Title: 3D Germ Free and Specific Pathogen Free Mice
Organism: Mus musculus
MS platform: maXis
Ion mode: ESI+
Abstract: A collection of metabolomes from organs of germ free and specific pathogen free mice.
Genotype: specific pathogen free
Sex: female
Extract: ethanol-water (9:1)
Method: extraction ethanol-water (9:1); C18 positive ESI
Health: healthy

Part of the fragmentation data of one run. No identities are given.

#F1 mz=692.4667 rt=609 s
mass_to_charge=179.0724 intensity=21
mass_to_charge=185.0883 intensity=24
mass_to_charge=207.0972 intensity=22
mass_to_charge=228.0924 intensity=22
mass_to_charge=233.1808 intensity=21
mass_to_charge=257.1931 intensity=21
mass_to_charge=277.1785 intensity=20
mass_to_charge=284.1472 intensity=26
mass_to_charge=301.1179 intensity=23
mass_to_charge=336.1727 intensity=20
mass_to_charge=344.2682 intensity=24
mass_to_charge=364.2115 intensity=23
mass_to_charge=383.1805 intensity=21
mass_to_charge=405.3244 intensity=22
mass_to_charge=422.2089 intensity=21
mass_to_charge=461.0830 intensity=24
mass_to_charge=612.4789 intensity=22
mass_to_charge=632.4511 intensity=52
mass_to_charge=633.4528 intensity=26
mass_to_charge=689.5077 intensity=43
mass_to_charge=690.5189 intensity=29
mass_to_charge=692.4662 intensity=100

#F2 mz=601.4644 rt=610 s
mass_to_charge=106.0870 intensity=7
mass_to_charge=107.9706 intensity=7
mass_to_charge=117.0623 intensity=9
mass_to_charge=118.0904 intensity=8
mass_to_charge=119.0254 intensity=9
mass_to_charge=121.0704 intensity=8
mass_to_charge=157.1245 intensity=7
mass_to_charge=165.0915 intensity=9
mass_to_charge=203.1094 intensity=7
mass_to_charge=244.2926 intensity=7
mass_to_charge=251.1723 intensity=8
mass_to_charge=256.0981 intensity=8
mass_to_charge=265.1429 intensity=8
mass_to_charge=267.9186 intensity=7
mass_to_charge=273.1366 intensity=8
mass_to_charge=293.1726 intensity=9
mass_to_charge=301.1461 intensity=8
mass_to_charge=316.1263 intensity=7
mass_to_charge=333.2459 intensity=8
mass_to_charge=469.3716 intensity=8
mass_to_charge=599.5425 intensity=8
mass_to_charge=601.4646 intensity=100

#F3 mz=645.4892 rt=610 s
mass_to_charge=109.0327 intensity=17
mass_to_charge=121.1075 intensity=12
mass_to_charge=157.1320 intensity=12
mass_to_charge=185.0482 intensity=15
mass_to_charge=221.0116 intensity=12
mass_to_charge=227.0572 intensity=14
mass_to_charge=235.1411 intensity=23
mass_to_charge=263.1378 intensity=14
mass_to_charge=313.1434 intensity=12
mass_to_charge=316.1971 intensity=13
mass_to_charge=347.0776 intensity=12
mass_to_charge=355.2127 intensity=14
mass_to_charge=393.2455 intensity=14
mass_to_charge=395.1410 intensity=12
mass_to_charge=410.2949 intensity=12
mass_to_charge=441.2867 intensity=14
mass_to_charge=442.4023 intensity=15
mass_to_charge=535.2840 intensity=19
mass_to_charge=629.4767 intensity=16
mass_to_charge=643.5275 intensity=12
mass_to_charge=643.6094 intensity=13
mass_to_charge=645.4890 intensity=100

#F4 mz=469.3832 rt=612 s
mass_to_charge=121.1031 intensity=9
mass_to_charge=126.1149 intensity=11
mass_to_charge=147.1182 intensity=10
mass_to_charge=164.1121 intensity=8
mass_to_charge=193.1218 intensity=9
mass_to_charge=203.0214 intensity=8
mass_to_charge=209.0875 intensity=8
mass_to_charge=215.1064 intensity=12
mass_to_charge=219.1772 intensity=8
mass_to_charge=221.0706 intensity=8
mass_to_charge=221.1918 intensity=10
mass_to_charge=223.1027 intensity=8
mass_to_charge=253.0817 intensity=9
mass_to_charge=270.2073 intensity=10
mass_to_charge=277.0763 intensity=9
mass_to_charge=284.8192 intensity=9
mass_to_charge=397.1704 intensity=8
mass_to_charge=409.2403 intensity=8
mass_to_charge=431.3947 intensity=9
mass_to_charge=467.3319 intensity=9
mass_to_charge=467.4267 intensity=9
mass_to_charge=469.3835 intensity=100

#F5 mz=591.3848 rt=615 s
mass_to_charge=118.0471 intensity=16
mass_to_charge=123.0863 intensity=22
mass_to_charge=156.1218 intensity=18
mass_to_charge=175.0429 intensity=16
mass_to_charge=185.0820 intensity=22
mass_to_charge=193.0505 intensity=33
mass_to_charge=211.0589 intensity=26
mass_to_charge=213.0769 intensity=60
mass_to_charge=213.2062 intensity=15
mass_to_charge=247.2059 intensity=17
mass_to_charge=285.1382 intensity=20
mass_to_charge=295.1429 intensity=15
mass_to_charge=299.2757 intensity=17
mass_to_charge=437.2077 intensity=16
mass_to_charge=479.2607 intensity=36
mass_to_charge=481.2762 intensity=30
mass_to_charge=482.2768 intensity=26
mass_to_charge=530.4495 intensity=15
mass_to_charge=531.3557 intensity=21
mass_to_charge=533.3790 intensity=21
mass_to_charge=588.4213 intensity=16
mass_to_charge=591.3846 intensity=100

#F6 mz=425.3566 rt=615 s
mass_to_charge=79.9822 intensity=10
mass_to_charge=81.0792 intensity=10
mass_to_charge=97.1075 intensity=10
mass_to_charge=100.0519 intensity=10
mass_to_charge=109.1053 intensity=10
mass_to_charge=115.0792 intensity=11
mass_to_charge=123.1238 intensity=11
mass_to_charge=139.1149 intensity=10
mass_to_charge=163.1154 intensity=10
mass_to_charge=176.1797 intensity=11
mass_to_charge=193.1245 intensity=12
mass_to_charge=205.1056 intensity=10
mass_to_charge=227.0989 intensity=12
mass_to_charge=231.0974 intensity=11
mass_to_charge=257.1551 intensity=11
mass_to_charge=329.4030 intensity=10
mass_to_charge=365.1451 intensity=12
mass_to_charge=366.1942 intensity=11
mass_to_charge=386.2922 intensity=10
mass_to_charge=391.3210 intensity=11
mass_to_charge=423.1242 intensity=11
mass_to_charge=425.3604 intensity=100

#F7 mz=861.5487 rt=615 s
mass_to_charge=149.0636 intensity=21
mass_to_charge=206.1232 intensity=10
mass_to_charge=415.1728 intensity=89
mass_to_charge=416.1763 intensity=17
mass_to_charge=471.2359 intensity=93
mass_to_charge=472.2384 intensity=22
mass_to_charge=527.2994 intensity=100
mass_to_charge=528.3015 intensity=34
mass_to_charge=529.3075 intensity=17
mass_to_charge=563.2271 intensity=28
mass_to_charge=581.2369 intensity=44
mass_to_charge=582.2469 intensity=14
mass_to_charge=583.3582 intensity=10
mass_to_charge=619.2870 intensity=35
mass_to_charge=637.2980 intensity=22
mass_to_charge=675.3507 intensity=25
mass_to_charge=676.3583 intensity=13
mass_to_charge=731.4194 intensity=16
mass_to_charge=732.4194 intensity=9
mass_to_charge=843.5427 intensity=15
mass_to_charge=859.5221 intensity=9
mass_to_charge=861.5461 intensity=8

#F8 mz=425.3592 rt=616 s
mass_to_charge=81.0739 intensity=3
mass_to_charge=83.0925 intensity=3
mass_to_charge=95.0909 intensity=4
mass_to_charge=99.0920 intensity=4
mass_to_charge=123.0467 intensity=3
mass_to_charge=135.1210 intensity=3
mass_to_charge=137.0967 intensity=3
mass_to_charge=151.1502 intensity=3
mass_to_charge=163.1180 intensity=3
mass_to_charge=169.0972 intensity=3
mass_to_charge=173.1169 intensity=3
mass_to_charge=180.9876 intensity=3
mass_to_charge=189.1127 intensity=3
mass_to_charge=217.0666 intensity=3
mass_to_charge=233.1478 intensity=3
mass_to_charge=265.2637 intensity=4
mass_to_charge=267.1707 intensity=4
mass_to_charge=302.3511 intensity=3
mass_to_charge=329.1399 intensity=3
mass_to_charge=353.1380 intensity=3
mass_to_charge=409.1038 intensity=3
mass_to_charge=425.3593 intensity=100

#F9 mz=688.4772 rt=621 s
mass_to_charge=87.0504 intensity=10
mass_to_charge=96.9295 intensity=7
mass_to_charge=108.9934 intensity=8
mass_to_charge=153.9565 intensity=9
mass_to_charge=165.1249 intensity=8
mass_to_charge=234.1548 intensity=11
mass_to_charge=251.0914 intensity=26
mass_to_charge=262.1426 intensity=8
mass_to_charge=308.1425 intensity=8
mass_to_charge=311.1056 intensity=8
mass_to_charge=325.1686 intensity=11
mass_to_charge=326.1737 intensity=8
mass_to_charge=412.3271 intensity=8
mass_to_charge=436.3362 intensity=8
mass_to_charge=513.4482 intensity=8
mass_to_charge=514.3449 intensity=8
mass_to_charge=569.3674 intensity=8
mass_to_charge=576.3448 intensity=15
mass_to_charge=628.4561 intensity=13
mass_to_charge=685.4442 intensity=24
mass_to_charge=686.4479 intensity=41
mass_to_charge=688.4753 intensity=100

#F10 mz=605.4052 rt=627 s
mass_to_charge=149.1438 intensity=34
mass_to_charge=162.0618 intensity=31
mass_to_charge=163.0934 intensity=29
mass_to_charge=191.0290 intensity=27
mass_to_charge=225.0799 intensity=60
mass_to_charge=227.0936 intensity=86
mass_to_charge=279.8374 intensity=31
mass_to_charge=281.1424 intensity=34
mass_to_charge=282.3173 intensity=38
mass_to_charge=325.1721 intensity=29
mass_to_charge=354.3305 intensity=28
mass_to_charge=378.1877 intensity=34
mass_to_charge=435.2666 intensity=42
mass_to_charge=437.2931 intensity=31
mass_to_charge=454.5232 intensity=33
mass_to_charge=493.2718 intensity=64
mass_to_charge=520.5663 intensity=30
mass_to_charge=545.3790 intensity=38
mass_to_charge=546.3940 intensity=28
mass_to_charge=547.3937 intensity=40
mass_to_charge=602.4437 intensity=88
mass_to_charge=603.4332 intensity=100

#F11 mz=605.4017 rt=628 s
mass_to_charge=85.1068 intensity=15
mass_to_charge=147.0439 intensity=15
mass_to_charge=189.0393 intensity=18
mass_to_charge=225.0768 intensity=40
mass_to_charge=226.0823 intensity=15
mass_to_charge=233.2000 intensity=28
mass_to_charge=241.1344 intensity=14
mass_to_charge=253.1140 intensity=20
mass_to_charge=269.1061 intensity=15
mass_to_charge=282.3154 intensity=21
mass_to_charge=291.1463 intensity=16
mass_to_charge=323.1565 intensity=16
mass_to_charge=433.2552 intensity=25
mass_to_charge=490.3083 intensity=28
mass_to_charge=491.3096 intensity=39
mass_to_charge=493.2797 intensity=23
mass_to_charge=521.5748 intensity=17
mass_to_charge=545.3775 intensity=31
mass_to_charge=602.4402 intensity=76
mass_to_charge=602.5286 intensity=23
mass_to_charge=603.4413 intensity=64
mass_to_charge=605.3995 intensity=100

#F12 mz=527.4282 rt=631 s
mass_to_charge=97.1059 intensity=12
mass_to_charge=125.0950 intensity=9
mass_to_charge=197.9253 intensity=9
mass_to_charge=242.0304 intensity=8
mass_to_charge=267.0935 intensity=12
mass_to_charge=269.0854 intensity=9
mass_to_charge=281.1419 intensity=9
mass_to_charge=282.1427 intensity=9
mass_to_charge=301.0400 intensity=9
mass_to_charge=317.1671 intensity=8
mass_to_charge=324.2044 intensity=10
mass_to_charge=332.8513 intensity=12
mass_to_charge=337.1262 intensity=10
mass_to_charge=371.2032 intensity=12
mass_to_charge=393.1964 intensity=9
mass_to_charge=462.2725 intensity=9
mass_to_charge=524.4299 intensity=9
mass_to_charge=524.6028 intensity=9
mass_to_charge=525.2833 intensity=14
mass_to_charge=525.4101 intensity=13
mass_to_charge=525.8465 intensity=10
mass_to_charge=527.4316 intensity=100

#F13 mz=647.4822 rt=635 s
mass_to_charge=123.0424 intensity=15
mass_to_charge=150.1402 intensity=18
mass_to_charge=171.1116 intensity=15
mass_to_charge=188.1381 intensity=15
mass_to_charge=219.1304 intensity=14
mass_to_charge=233.2208 intensity=14
mass_to_charge=264.0576 intensity=14
mass_to_charge=283.0677 intensity=19
mass_to_charge=283.2651 intensity=16
mass_to_charge=293.2169 intensity=16
mass_to_charge=349.1547 intensity=14
mass_to_charge=357.1427 intensity=21
mass_to_charge=369.3434 intensity=15
mass_to_charge=373.7920 intensity=16
mass_to_charge=444.3530 intensity=15
mass_to_charge=489.4086 intensity=15
mass_to_charge=589.4722 intensity=14
mass_to_charge=632.6328 intensity=14
mass_to_charge=645.3354 intensity=15
mass_to_charge=645.4940 intensity=25
mass_to_charge=645.5120 intensity=19
mass_to_charge=647.4802 intensity=100

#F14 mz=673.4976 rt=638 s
mass_to_charge=82.9494 intensity=12
mass_to_charge=87.0472 intensity=13
mass_to_charge=97.1075 intensity=13
mass_to_charge=98.0775 intensity=13
mass_to_charge=115.0429 intensity=14
mass_to_charge=120.0292 intensity=12
mass_to_charge=136.0930 intensity=13
mass_to_charge=217.1044 intensity=14
mass_to_charge=259.1671 intensity=12
mass_to_charge=269.1365 intensity=12
mass_to_charge=335.2228 intensity=39
mass_to_charge=336.1875 intensity=14
mass_to_charge=347.0401 intensity=12
mass_to_charge=399.2447 intensity=12
mass_to_charge=423.2595 intensity=12
mass_to_charge=505.2932 intensity=14
mass_to_charge=625.9598 intensity=12
mass_to_charge=663.4460 intensity=14
mass_to_charge=669.9301 intensity=13
mass_to_charge=671.4733 intensity=15
mass_to_charge=671.5693 intensity=14
mass_to_charge=673.5013 intensity=100

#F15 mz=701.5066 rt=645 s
mass_to_charge=138.0712 intensity=17
mass_to_charge=177.1202 intensity=18
mass_to_charge=206.1318 intensity=16
mass_to_charge=235.1431 intensity=16
mass_to_charge=259.0489 intensity=17
mass_to_charge=269.0976 intensity=17
mass_to_charge=283.0775 intensity=16
mass_to_charge=295.1976 intensity=16
mass_to_charge=296.8529 intensity=18
mass_to_charge=313.2910 intensity=16
mass_to_charge=317.8391 intensity=17
mass_to_charge=339.2951 intensity=21
mass_to_charge=375.1862 intensity=18
mass_to_charge=383.2549 intensity=22
mass_to_charge=417.2209 intensity=17
mass_to_charge=463.3016 intensity=19
mass_to_charge=509.1100 intensity=16
mass_to_charge=553.5269 intensity=18
mass_to_charge=699.4301 intensity=31
mass_to_charge=699.4669 intensity=22
mass_to_charge=699.5563 intensity=18
mass_to_charge=701.5045 intensity=100

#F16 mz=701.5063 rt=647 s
mass_to_charge=88.0509 intensity=10
mass_to_charge=99.0829 intensity=9
mass_to_charge=107.9686 intensity=9
mass_to_charge=117.0978 intensity=12
mass_to_charge=147.0534 intensity=9
mass_to_charge=235.1586 intensity=10
mass_to_charge=261.1651 intensity=10
mass_to_charge=289.2109 intensity=12
mass_to_charge=367.0893 intensity=11
mass_to_charge=369.8059 intensity=10
mass_to_charge=402.2618 intensity=10
mass_to_charge=431.2335 intensity=9
mass_to_charge=433.2191 intensity=11
mass_to_charge=460.3260 intensity=14
mass_to_charge=487.3149 intensity=13
mass_to_charge=589.3834 intensity=26
mass_to_charge=653.4709 intensity=10
mass_to_charge=659.4319 intensity=10
mass_to_charge=671.8406 intensity=9
mass_to_charge=698.4344 intensity=15
mass_to_charge=699.4619 intensity=12
mass_to_charge=701.5041 intensity=100

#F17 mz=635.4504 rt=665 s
mass_to_charge=75.0123 intensity=12
mass_to_charge=121.1059 intensity=13
mass_to_charge=165.0948 intensity=13
mass_to_charge=175.1348 intensity=13
mass_to_charge=221.1220 intensity=12
mass_to_charge=239.0344 intensity=14
mass_to_charge=248.2146 intensity=15
mass_to_charge=295.1274 intensity=15
mass_to_charge=310.1971 intensity=12
mass_to_charge=319.3308 intensity=11
mass_to_charge=331.9496 intensity=12
mass_to_charge=348.0205 intensity=12
mass_to_charge=373.2058 intensity=15
mass_to_charge=387.0762 intensity=12
mass_to_charge=464.1815 intensity=13
mass_to_charge=519.4083 intensity=12
mass_to_charge=521.2990 intensity=17
mass_to_charge=523.3221 intensity=21
mass_to_charge=526.6866 intensity=12
mass_to_charge=550.3821 intensity=13
mass_to_charge=633.4335 intensity=87
mass_to_charge=635.4526 intensity=100

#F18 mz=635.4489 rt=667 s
mass_to_charge=123.0515 intensity=9
mass_to_charge=132.1120 intensity=8
mass_to_charge=151.1482 intensity=9
mass_to_charge=182.0889 intensity=8
mass_to_charge=182.9671 intensity=9
mass_to_charge=257.2708 intensity=8
mass_to_charge=264.2747 intensity=7
mass_to_charge=276.8754 intensity=8
mass_to_charge=340.9620 intensity=8
mass_to_charge=385.7859 intensity=8
mass_to_charge=406.9528 intensity=8
mass_to_charge=415.2403 intensity=8
mass_to_charge=503.5875 intensity=8
mass_to_charge=517.3436 intensity=8
mass_to_charge=521.3060 intensity=17
mass_to_charge=523.3248 intensity=16
mass_to_charge=524.3242 intensity=10
mass_to_charge=579.3788 intensity=8
mass_to_charge=580.3970 intensity=11
mass_to_charge=587.4821 intensity=8
mass_to_charge=633.4366 intensity=41
mass_to_charge=635.4488 intensity=100

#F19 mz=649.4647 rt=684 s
mass_to_charge=145.8268 intensity=5
mass_to_charge=196.0754 intensity=5
mass_to_charge=213.0124 intensity=5
mass_to_charge=213.0766 intensity=14
mass_to_charge=252.0999 intensity=5
mass_to_charge=267.1616 intensity=5
mass_to_charge=327.0092 intensity=5
mass_to_charge=343.2265 intensity=6
mass_to_charge=408.2086 intensity=7
mass_to_charge=413.3048 intensity=5
mass_to_charge=425.2193 intensity=7
mass_to_charge=505.0692 intensity=5
mass_to_charge=528.4339 intensity=5
mass_to_charge=535.3241 intensity=7
mass_to_charge=535.4806 intensity=5
mass_to_charge=537.3364 intensity=19
mass_to_charge=545.4531 intensity=5
mass_to_charge=589.4405 intensity=10
mass_to_charge=634.5251 intensity=5
mass_to_charge=647.4476 intensity=16
mass_to_charge=647.5236 intensity=8
mass_to_charge=649.4639 intensity=100

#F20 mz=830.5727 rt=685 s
mass_to_charge=148.9839 intensity=11
mass_to_charge=155.0706 intensity=10
mass_to_charge=194.1286 intensity=10
mass_to_charge=205.0971 intensity=11
mass_to_charge=216.9230 intensity=11
mass_to_charge=221.0026 intensity=10
mass_to_charge=274.1624 intensity=10
mass_to_charge=279.0784 intensity=12
mass_to_charge=334.1658 intensity=11
mass_to_charge=348.9909 intensity=10
mass_to_charge=355.0715 intensity=18
mass_to_charge=408.2397 intensity=10
mass_to_charge=411.1970 intensity=11
mass_to_charge=545.1686 intensity=10
mass_to_charge=560.2065 intensity=12
mass_to_charge=649.4518 intensity=12
mass_to_charge=656.6091 intensity=10
mass_to_charge=757.0089 intensity=10
mass_to_charge=770.5461 intensity=14
mass_to_charge=773.5497 intensity=10
mass_to_charge=828.5601 intensity=22
mass_to_charge=830.5747 intensity=100

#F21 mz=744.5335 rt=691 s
mass_to_charge=123.0462 intensity=8
mass_to_charge=134.0367 intensity=7
mass_to_charge=205.1021 intensity=8
mass_to_charge=211.0950 intensity=7
mass_to_charge=241.0311 intensity=8
mass_to_charge=269.1015 intensity=8
mass_to_charge=308.1489 intensity=13
mass_to_charge=309.1450 intensity=7
mass_to_charge=347.1985 intensity=7
mass_to_charge=413.0883 intensity=8
mass_to_charge=419.3172 intensity=7
mass_to_charge=463.8735 intensity=8
mass_to_charge=472.9034 intensity=7
mass_to_charge=475.2796 intensity=7
mass_to_charge=630.3885 intensity=10
mass_to_charge=632.3975 intensity=9
mass_to_charge=684.5110 intensity=13
mass_to_charge=685.5169 intensity=7
mass_to_charge=687.4857 intensity=8
mass_to_charge=710.8185 intensity=8
mass_to_charge=742.5141 intensity=19
mass_to_charge=744.5350 intensity=100

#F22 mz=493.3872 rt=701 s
mass_to_charge=70.0532 intensity=13
mass_to_charge=77.0469 intensity=12
mass_to_charge=124.0902 intensity=11
mass_to_charge=125.0898 intensity=14
mass_to_charge=139.0046 intensity=13
mass_to_charge=163.0047 intensity=11
mass_to_charge=163.0782 intensity=12
mass_to_charge=183.0965 intensity=12
mass_to_charge=184.8913 intensity=17
mass_to_charge=221.0658 intensity=13
mass_to_charge=223.1365 intensity=12
mass_to_charge=226.9624 intensity=11
mass_to_charge=269.1380 intensity=33
mass_to_charge=269.8201 intensity=14
mass_to_charge=270.1467 intensity=11
mass_to_charge=349.1673 intensity=11
mass_to_charge=371.2652 intensity=14
mass_to_charge=381.2604 intensity=100
mass_to_charge=382.2629 intensity=15
mass_to_charge=447.3853 intensity=13
mass_to_charge=491.2893 intensity=14
mass_to_charge=493.3857 intensity=99

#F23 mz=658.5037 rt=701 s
mass_to_charge=133.0925 intensity=10
mass_to_charge=158.9704 intensity=11
mass_to_charge=177.1132 intensity=8
mass_to_charge=193.0068 intensity=10
mass_to_charge=194.1296 intensity=8
mass_to_charge=220.0769 intensity=7
mass_to_charge=225.0797 intensity=8
mass_to_charge=247.0229 intensity=7
mass_to_charge=264.2688 intensity=7
mass_to_charge=337.2089 intensity=9
mass_to_charge=342.9550 intensity=8
mass_to_charge=369.7883 intensity=8
mass_to_charge=373.2480 intensity=8
mass_to_charge=388.3208 intensity=8
mass_to_charge=434.2516 intensity=13
mass_to_charge=523.2571 intensity=8
mass_to_charge=533.0239 intensity=8
mass_to_charge=544.3722 intensity=15
mass_to_charge=545.3618 intensity=9
mass_to_charge=546.3726 intensity=16
mass_to_charge=656.4846 intensity=45
mass_to_charge=658.5027 intensity=100

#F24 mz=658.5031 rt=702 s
mass_to_charge=143.0847 intensity=6
mass_to_charge=175.0365 intensity=5
mass_to_charge=195.0976 intensity=6
mass_to_charge=207.0692 intensity=5
mass_to_charge=225.0808 intensity=9
mass_to_charge=227.0987 intensity=5
mass_to_charge=243.0930 intensity=5
mass_to_charge=320.1060 intensity=10
mass_to_charge=377.2685 intensity=6
mass_to_charge=403.0775 intensity=5
mass_to_charge=416.2535 intensity=5
mass_to_charge=432.2361 intensity=11
mass_to_charge=434.2559 intensity=11
mass_to_charge=435.2487 intensity=7
mass_to_charge=544.3647 intensity=13
mass_to_charge=545.3568 intensity=7
mass_to_charge=546.3778 intensity=13
mass_to_charge=571.7202 intensity=5
mass_to_charge=655.4943 intensity=9
mass_to_charge=656.4882 intensity=28
mass_to_charge=656.5712 intensity=7
mass_to_charge=658.5015 intensity=100

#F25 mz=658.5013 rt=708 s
mass_to_charge=89.0686 intensity=5
mass_to_charge=117.0668 intensity=5
mass_to_charge=137.9455 intensity=5
mass_to_charge=189.0475 intensity=4
mass_to_charge=191.0286 intensity=4
mass_to_charge=207.0635 intensity=6
mass_to_charge=225.0777 intensity=7
mass_to_charge=228.0919 intensity=4
mass_to_charge=245.1202 intensity=5
mass_to_charge=269.0722 intensity=5
mass_to_charge=271.0877 intensity=5
mass_to_charge=322.1245 intensity=6
mass_to_charge=411.2424 intensity=5
mass_to_charge=430.9182 intensity=4
mass_to_charge=434.2551 intensity=6
mass_to_charge=546.3812 intensity=23
mass_to_charge=547.3740 intensity=17
mass_to_charge=598.8878 intensity=4
mass_to_charge=601.4419 intensity=7
mass_to_charge=655.4982 intensity=5
mass_to_charge=656.4845 intensity=7
mass_to_charge=658.5018 intensity=100

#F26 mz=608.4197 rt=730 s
mass_to_charge=87.0506 intensity=29
mass_to_charge=93.0746 intensity=16
mass_to_charge=123.0494 intensity=12
mass_to_charge=145.0886 intensity=13
mass_to_charge=210.9608 intensity=13
mass_to_charge=231.1256 intensity=14
mass_to_charge=282.3174 intensity=36
mass_to_charge=283.3132 intensity=15
mass_to_charge=310.9218 intensity=13
mass_to_charge=311.2935 intensity=15
mass_to_charge=327.2433 intensity=13
mass_to_charge=348.0127 intensity=14
mass_to_charge=383.2098 intensity=13
mass_to_charge=444.3166 intensity=13
mass_to_charge=476.2890 intensity=14
mass_to_charge=485.2238 intensity=13
mass_to_charge=510.5617 intensity=17
mass_to_charge=548.5456 intensity=13
mass_to_charge=605.3935 intensity=14
mass_to_charge=605.4329 intensity=14
mass_to_charge=605.4708 intensity=18
mass_to_charge=608.4226 intensity=100

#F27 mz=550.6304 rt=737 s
mass_to_charge=87.0528 intensity=9
mass_to_charge=109.0771 intensity=9
mass_to_charge=148.9841 intensity=12
mass_to_charge=177.0185 intensity=8
mass_to_charge=184.8944 intensity=12
mass_to_charge=186.1191 intensity=8
mass_to_charge=217.0506 intensity=8
mass_to_charge=247.0735 intensity=9
mass_to_charge=270.2715 intensity=8
mass_to_charge=282.0706 intensity=8
mass_to_charge=295.1555 intensity=8
mass_to_charge=303.1523 intensity=8
mass_to_charge=316.9809 intensity=8
mass_to_charge=318.9623 intensity=8
mass_to_charge=323.2260 intensity=8
mass_to_charge=346.1919 intensity=9
mass_to_charge=409.0264 intensity=8
mass_to_charge=417.8862 intensity=10
mass_to_charge=424.2206 intensity=8
mass_to_charge=507.2766 intensity=8
mass_to_charge=547.8402 intensity=9
mass_to_charge=550.6341 intensity=100

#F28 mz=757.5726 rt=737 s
mass_to_charge=86.1022 intensity=13
mass_to_charge=124.0927 intensity=14
mass_to_charge=146.9866 intensity=12
mass_to_charge=216.0648 intensity=16
mass_to_charge=227.0079 intensity=17
mass_to_charge=229.1543 intensity=13
mass_to_charge=243.0191 intensity=15
mass_to_charge=294.9417 intensity=16
mass_to_charge=309.9283 intensity=15
mass_to_charge=322.0299 intensity=15
mass_to_charge=359.2013 intensity=13
mass_to_charge=360.0268 intensity=17
mass_to_charge=433.0854 intensity=15
mass_to_charge=448.2362 intensity=13
mass_to_charge=539.3404 intensity=17
mass_to_charge=555.0662 intensity=15
mass_to_charge=561.4219 intensity=16
mass_to_charge=625.4579 intensity=13
mass_to_charge=641.5933 intensity=13
mass_to_charge=645.4591 intensity=21
mass_to_charge=755.6591 intensity=13
mass_to_charge=757.5697 intensity=100

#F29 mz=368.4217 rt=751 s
mass_to_charge=81.0734 intensity=12
mass_to_charge=97.1207 intensity=13
mass_to_charge=111.1195 intensity=9
mass_to_charge=113.0619 intensity=11
mass_to_charge=128.1245 intensity=9
mass_to_charge=129.9896 intensity=12
mass_to_charge=131.0911 intensity=12
mass_to_charge=133.0924 intensity=11
mass_to_charge=162.9953 intensity=9
mass_to_charge=164.0832 intensity=10
mass_to_charge=168.8223 intensity=12
mass_to_charge=186.1519 intensity=12
mass_to_charge=186.9501 intensity=9
mass_to_charge=197.2027 intensity=9
mass_to_charge=223.1074 intensity=9
mass_to_charge=238.1047 intensity=10
mass_to_charge=243.7943 intensity=12
mass_to_charge=295.1619 intensity=10
mass_to_charge=324.3200 intensity=12
mass_to_charge=325.3193 intensity=9
mass_to_charge=328.1218 intensity=9
mass_to_charge=368.4226 intensity=100

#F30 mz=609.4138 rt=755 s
mass_to_charge=82.9513 intensity=12
mass_to_charge=90.9863 intensity=14
mass_to_charge=135.0079 intensity=13
mass_to_charge=148.9831 intensity=21
mass_to_charge=176.0375 intensity=13
mass_to_charge=176.0691 intensity=15
mass_to_charge=199.0366 intensity=12
mass_to_charge=219.2157 intensity=14
mass_to_charge=221.0029 intensity=12
mass_to_charge=239.0980 intensity=13
mass_to_charge=268.3014 intensity=15
mass_to_charge=269.1338 intensity=13
mass_to_charge=273.0932 intensity=12
mass_to_charge=282.3185 intensity=46
mass_to_charge=313.2737 intensity=12
mass_to_charge=335.2885 intensity=13
mass_to_charge=401.1423 intensity=11
mass_to_charge=445.4138 intensity=12
mass_to_charge=520.5822 intensity=38
mass_to_charge=521.5875 intensity=19
mass_to_charge=575.2829 intensity=12
mass_to_charge=609.4175 intensity=100

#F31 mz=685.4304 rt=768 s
mass_to_charge=99.0879 intensity=70
mass_to_charge=120.1511 intensity=55
mass_to_charge=123.0509 intensity=62
mass_to_charge=140.9070 intensity=69
mass_to_charge=158.9834 intensity=60
mass_to_charge=175.0784 intensity=100
mass_to_charge=182.1203 intensity=73
mass_to_charge=187.0705 intensity=73
mass_to_charge=192.9586 intensity=55
mass_to_charge=194.0509 intensity=62
mass_to_charge=203.1374 intensity=62
mass_to_charge=217.0516 intensity=58
mass_to_charge=241.0729 intensity=63
mass_to_charge=262.2191 intensity=73
mass_to_charge=275.1668 intensity=56
mass_to_charge=284.9196 intensity=68
mass_to_charge=321.9949 intensity=73
mass_to_charge=327.1662 intensity=71
mass_to_charge=349.2691 intensity=65
mass_to_charge=359.1341 intensity=57
mass_to_charge=395.0455 intensity=59
mass_to_charge=683.5281 intensity=57

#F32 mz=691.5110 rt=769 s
mass_to_charge=131.0393 intensity=12
mass_to_charge=144.1103 intensity=18
mass_to_charge=167.1176 intensity=15
mass_to_charge=216.9253 intensity=13
mass_to_charge=222.9600 intensity=14
mass_to_charge=232.9866 intensity=12
mass_to_charge=243.0727 intensity=14
mass_to_charge=246.0320 intensity=14
mass_to_charge=252.8696 intensity=13
mass_to_charge=259.0230 intensity=13
mass_to_charge=301.1698 intensity=14
mass_to_charge=312.8686 intensity=12
mass_to_charge=343.1332 intensity=12
mass_to_charge=365.2246 intensity=15
mass_to_charge=369.2625 intensity=13
mass_to_charge=371.1059 intensity=14
mass_to_charge=417.0905 intensity=13
mass_to_charge=525.2929 intensity=16
mass_to_charge=549.4650 intensity=13
mass_to_charge=577.3690 intensity=22
mass_to_charge=689.4912 intensity=37
mass_to_charge=691.5065 intensity=100

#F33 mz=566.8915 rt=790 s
mass_to_charge=90.9885 intensity=13
mass_to_charge=95.0914 intensity=13
mass_to_charge=158.9661 intensity=28
mass_to_charge=159.9760 intensity=13
mass_to_charge=195.0308 intensity=18
mass_to_charge=219.0430 intensity=15
mass_to_charge=226.9535 intensity=100
mass_to_charge=228.1348 intensity=11
mass_to_charge=233.0488 intensity=12
mass_to_charge=242.9162 intensity=13
mass_to_charge=277.1141 intensity=11
mass_to_charge=299.3220 intensity=14
mass_to_charge=315.0261 intensity=13
mass_to_charge=360.2107 intensity=13
mass_to_charge=371.1618 intensity=14
mass_to_charge=376.9902 intensity=11
mass_to_charge=433.1381 intensity=11
mass_to_charge=507.7187 intensity=11
mass_to_charge=507.9113 intensity=16
mass_to_charge=519.3811 intensity=11
mass_to_charge=551.2731 intensity=11
mass_to_charge=565.2834 intensity=12

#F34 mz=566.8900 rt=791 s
mass_to_charge=90.9841 intensity=12
mass_to_charge=135.0107 intensity=12
mass_to_charge=158.9682 intensity=53
mass_to_charge=184.8894 intensity=11
mass_to_charge=201.0475 intensity=13
mass_to_charge=226.9514 intensity=100
mass_to_charge=235.1411 intensity=12
mass_to_charge=242.8541 intensity=14
mass_to_charge=242.9346 intensity=12
mass_to_charge=249.0451 intensity=13
mass_to_charge=272.9767 intensity=12
mass_to_charge=294.9382 intensity=22
mass_to_charge=297.1352 intensity=11
mass_to_charge=298.2841 intensity=13
mass_to_charge=304.0207 intensity=12
mass_to_charge=307.1028 intensity=11
mass_to_charge=319.0927 intensity=13
mass_to_charge=351.2986 intensity=13
mass_to_charge=359.1587 intensity=17
mass_to_charge=400.8172 intensity=11
mass_to_charge=429.2866 intensity=12
mass_to_charge=487.4905 intensity=20
